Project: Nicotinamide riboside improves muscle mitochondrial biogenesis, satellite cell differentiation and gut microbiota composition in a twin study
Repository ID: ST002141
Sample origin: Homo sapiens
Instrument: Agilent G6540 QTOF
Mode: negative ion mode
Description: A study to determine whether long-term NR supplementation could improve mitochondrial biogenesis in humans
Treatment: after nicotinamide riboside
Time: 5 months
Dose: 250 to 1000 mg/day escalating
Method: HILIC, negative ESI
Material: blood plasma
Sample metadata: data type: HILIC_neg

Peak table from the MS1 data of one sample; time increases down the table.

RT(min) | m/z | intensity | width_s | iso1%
0.46 | 819.007 | 1.2e3 | 19 | -
0.46 | 672.999 | 1.2e3 | 32 | -
0.46 | 659.000 | 1.2e3 | 35 | -
0.46 | 717.002 | 1.2e3 | 37 | -
0.46 | 699.003 | 1.2e3 | 15 | -
0.46 | 711.006 | 1.1e3 | 9 | -
0.46 | 683.004 | 1.1e3 | 27 | -
0.46 | 705.006 | 1.1e3 | 28 | -
0.46 | 795.005 | 1.1e3 | 27 | -
0.46 | 725.003 | 1.1e3 | 31 | -
0.46 | 817.012 | 1.1e3 | 4 | -
0.46 | 719.007 | 1.0e3 | 8 | -
0.46 | 905.008 | 9.8e2 | 10 | -
0.46 | 787.008 | 9.4e2 | 20 | -
0.46 | 825.014 | 9.2e2 | 4 | -
0.46 | 176.999 | 8.9e2 | 3 | -
0.46 | 873.005 | 8.6e2 | 33 | -
0.46 | 867.001 | 8.4e2 | 6 | -
0.46 | 278.990 | 8.3e2 | 7 | -
0.46 | 899.005 | 7.8e2 | 33 | -
0.46 | 266.990 | 7.7e2 | 3 | -
0.46 | 216.993 | 7.7e2 | 3 | -
0.47 | 663.005 | 1.2e3 | 8 | -
0.47 | 767.004 | 1.2e3 | 16 | -
0.47 | 777.009 | 1.2e3 | 17 | -
0.47 | 789.007 | 1.2e3 | 28 | -
0.47 | 228.992 | 1.1e3 | 24 | -
0.47 | 739.004 | 1.1e3 | 12 | -
0.47 | 543.002 | 1.1e3 | 7 | -
0.47 | 753.004 | 1.1e3 | 34 | -
0.47 | 786.998 | 1.1e3 | 4 | -
0.47 | 707.007 | 1.1e3 | 9 | -
0.47 | 763.009 | 1.0e3 | 10 | -
0.47 | 875.008 | 1.0e3 | 3 | -
0.47 | 797.004 | 9.9e2 | 29 | -
0.47 | 1007.006 | 9.4e2 | 9 | -
0.47 | 891.008 | 9.0e2 | 37 | -
0.47 | 889.013 | 9.0e2 | 7 | -
0.47 | 921.009 | 8.8e2 | 6 | -
0.47 | 941.011 | 8.2e2 | 18 | -
0.47 | 871.013 | 7.9e2 | 10 | -
0.48 | 380.996 | 1.2e3 | 11 | -
0.48 | 721.008 | 1.1e3 | 14 | -
0.48 | 689.004 | 1.1e3 | 28 | -
0.48 | 843.009 | 1.1e3 | 30 | -
0.48 | 807.008 | 1.0e3 | 40 | -
0.48 | 847.003 | 9.9e2 | 4 | -
0.48 | 765.006 | 9.9e2 | 20 | -
0.48 | 855.012 | 9.7e2 | 10 | -
0.48 | 857.007 | 9.7e2 | 38 | -
0.48 | 827.006 | 9.5e2 | 10 | -
0.48 | 877.008 | 9.3e2 | 10 | -
0.48 | 310.995 | 9.3e2 | 7 | -
0.48 | 871.004 | 8.7e2 | 30 | -
0.48 | 935.008 | 8.3e2 | 8 | -
0.48 | 883.007 | 8.1e2 | 39 | -
0.49 | 404.993 | 1.1e3 | 8 | -
0.49 | 799.002 | 1.0e3 | 6 | -
0.49 | 662.997 | 1.0e3 | 7 | -
0.49 | 288.997 | 9.3e2 | 7 | -
0.49 | 893.009 | 8.8e2 | 23 | -
0.49 | 957.024 | 8.3e2 | 3 | -
0.49 | 923.009 | 8.1e2 | 8 | -
0.50 | 607.006 | 1.1e3 | 10 | -
0.50 | 735.002 | 1.1e3 | 26 | -
0.50 | 867.010 | 1.0e3 | 21 | -
0.50 | 836.998 | 9.5e2 | 3 | -
0.50 | 853.014 | 7.9e2 | 6 | -
0.51 | 470.998 | 1.2e3 | 17 | -
0.51 | 256.985 | 1.1e3 | 6 | -
0.51 | 535.001 | 1.1e3 | 5 | -
0.51 | 859.004 | 8.9e2 | 9 | -
0.51 | 332.993 | 8.6e2 | 4 | -
0.51 | 1035.011 | 7.9e2 | 2 | -
0.52 | 352.991 | 1.0e3 | 4 | -
0.52 | 959.006 | 9.5e2 | 20 | -
0.52 | 879.009 | 9.1e2 | 9 | -
0.52 | 907.009 | 9.0e2 | 33 | -
0.53 | 433.074 | 9.9e2 | 2 | -
0.53 | 817.004 | 9.1e2 | 23 | -
0.54 | 482.991 | 1.1e3 | 6 | -
0.54 | 532.996 | 1.1e3 | 5 | -
0.54 | 340.995 | 1.0e3 | 4 | -
0.54 | 811.007 | 1.0e3 | 12 | -
0.54 | 608.994 | 9.4e2 | 7 | -
0.54 | 847.012 | 7.8e2 | 7 | -
0.56 | 338.997 | 1.1e3 | 8 | -
0.56 | 579.006 | 1.0e3 | 6 | -
0.57 | 398.998 | 1.1e3 | 8 | -
0.57 | 474.999 | 9.6e2 | 6 | -
0.57 | 246.983 | 8.4e2 | 3 | -
0.57 | 284.998 | 7.8e2 | 7 | -
0.60 | 494.991 | 1.1e3 | 4 | -
0.60 | 380.991 | 9.7e2 | 9 | -
0.61 | 421.001 | 9.7e2 | 3 | -
0.63 | 542.998 | 1.2e3 | 21 | -
0.63 | 855.000 | 9.0e2 | 9 | -
0.63 | 719.010 | 8.3e2 | 20 | -
0.63 | 853.002 | 8.1e2 | 7 | -
0.64 | 641.000 | 1.1e3 | 9 | -
0.64 | 531.000 | 1.1e3 | 10 | -
0.64 | 378.995 | 1.0e3 | 6 | -
0.64 | 763.002 | 9.5e2 | 29 | -
0.64 | 316.994 | 9.2e2 | 6 | -
0.64 | 847.004 | 7.9e2 | 24 | -
0.65 | 651.003 | 1.2e3 | 26 | -
0.65 | 372.994 | 1.2e3 | 9 | -
0.65 | 560.998 | 1.2e3 | 11 | -
0.65 | 402.994 | 1.1e3 | 31 | -
0.65 | 342.990 | 1.1e3 | 11 | -
0.65 | 707.000 | 1.1e3 | 29 | -
0.65 | 637.001 | 1.1e3 | 9 | -
0.65 | 627.001 | 1.1e3 | 11 | -
0.65 | 384.997 | 1.1e3 | 9 | -
0.65 | 589.003 | 1.1e3 | 9 | -
0.65 | 699.012 | 1.1e3 | 5 | -
0.65 | 751.009 | 9.8e2 | 10 | -
0.65 | 360.988 | 9.4e2 | 6 | -
0.65 | 799.010 | 9.3e2 | 13 | -
0.65 | 709.002 | 9.3e2 | 35 | -
0.65 | 242.988 | 9.0e2 | 6 | -
0.65 | 310.990 | 8.3e2 | 3 | -
0.65 | 266.989 | 7.7e2 | 6 | -
0.65 | 909.013 | 7.6e2 | 10 | -
0.66 | 352.996 | 1.1e3 | 15 | -
0.66 | 617.006 | 1.1e3 | 6 | -
0.66 | 412.996 | 1.1e3 | 8 | -
0.66 | 254.989 | 1.1e3 | 13 | -
0.66 | 693.004 | 1.0e3 | 16 | -
0.66 | 192.990 | 1.0e3 | 7 | -
0.66 | 851.012 | 8.4e2 | 11 | -
0.66 | 271.001 | 8.1e2 | 4 | -
0.66 | 865.005 | 7.7e2 | 10 | -
0.67 | 558.993 | 1.2e3 | 10 | -
0.67 | 527.002 | 1.1e3 | 9 | -
0.67 | 176.998 | 1.0e3 | 5 | -
0.67 | 283.000 | 9.7e2 | 7 | -
0.67 | 284.994 | 9.3e2 | 15 | -
0.67 | 833.010 | 8.5e2 | 23 | -
0.67 | 700.997 | 7.8e2 | 7 | -
0.68 | 599.002 | 1.2e3 | 37 | -
0.68 | 430.999 | 1.2e3 | 10 | -
0.68 | 280.986 | 1.1e3 | 6 | -
0.68 | 747.003 | 1.1e3 | 34 | -
0.68 | 610.999 | 1.0e3 | 21 | -
0.68 | 787.001 | 9.6e2 | 10 | -
0.68 | 240.991 | 9.3e2 | 6 | -
0.68 | 804.996 | 8.4e2 | 9 | -
0.68 | 272.996 | 7.8e2 | 11 | -
0.69 | 675.003 | 1.2e3 | 63 | -
0.69 | 494.995 | 1.2e3 | 3 | -
0.69 | 364.996 | 1.1e3 | 7 | -
0.69 | 513.006 | 1.1e3 | 6 | -
0.69 | 803.003 | 1.0e3 | 17 | -
0.69 | 392.993 | 8.8e2 | 6 | -
0.69 | 329.002 | 8.6e2 | 7 | -
0.69 | 751.001 | 8.5e2 | 15 | -
0.70 | 759.005 | 1.1e3 | 14 | -
0.70 | 362.994 | 1.1e3 | 10 | -
0.70 | 677.003 | 1.1e3 | 20 | -
0.70 | 212.979 | 8.3e2 | 5 | -
0.70 | 995.018 | 7.9e2 | 9 | -
0.70 | 977.007 | 7.7e2 | 11 | -
0.71 | 811.007 | 9.2e2 | 10 | -
0.71 | 815.006 | 8.6e2 | 22 | -
0.72 | 769.014 | 1.1e3 | 4 | -
0.72 | 354.992 | 1.1e3 | 10 | -
0.72 | 547.004 | 1.1e3 | 7 | -
0.72 | 701.009 | 9.5e2 | 10 | -
0.72 | 779.003 | 9.1e2 | 22 | -
0.72 | 859.009 | 8.6e2 | 31 | -
0.72 | 881.009 | 7.8e2 | 13 | -
0.73 | 661.007 | 1.1e3 | 4 | -
0.73 | 837.015 | 8.7e2 | 7 | -
0.73 | 288.993 | 8.5e2 | 3 | -
0.74 | 671.005 | 9.6e2 | 16 | -
0.74 | 792.531 | 8.0e2 | 8 | -
0.75 | 236.980 | 8.9e2 | 25 | -
0.75 | 570.992 | 8.8e2 | 3 | -
0.75 | 891.000 | 8.0e2 | 8 | -
0.75 | 929.008 | 7.7e2 | 35 | -
0.75 | 674.990 | 7.6e2 | 4 | -
0.76 | 466.993 | 1.1e3 | 7 | -
0.76 | 426.985 | 1.1e3 | 2 | -
0.76 | 600.998 | 1.1e3 | 13 | -
0.76 | 721.005 | 1.0e3 | 28 | -
0.78 | 386.989 | 1.2e3 | 9 | -
0.78 | 334.990 | 9.8e2 | 6 | -
0.78 | 330.992 | 7.9e2 | 4 | -
0.79 | 340.996 | 1.0e3 | 11 | -
0.79 | 686.998 | 8.8e2 | 5 | -
0.79 | 316.993 | 8.7e2 | 9 | -
0.79 | 710.998 | 8.3e2 | 6 | -
0.80 | 733.008 | 1.0e3 | 23 | -
0.80 | 388.992 | 9.8e2 | 5 | -
0.80 | 895.010 | 8.9e2 | 7 | -
0.80 | 561.006 | 8.9e2 | 7 | -
0.81 | 657.001 | 1.0e3 | 33 | 41
0.81 | 474.999 | 1.0e3 | 11 | -
0.81 | 687.005 | 9.6e2 | 7 | -
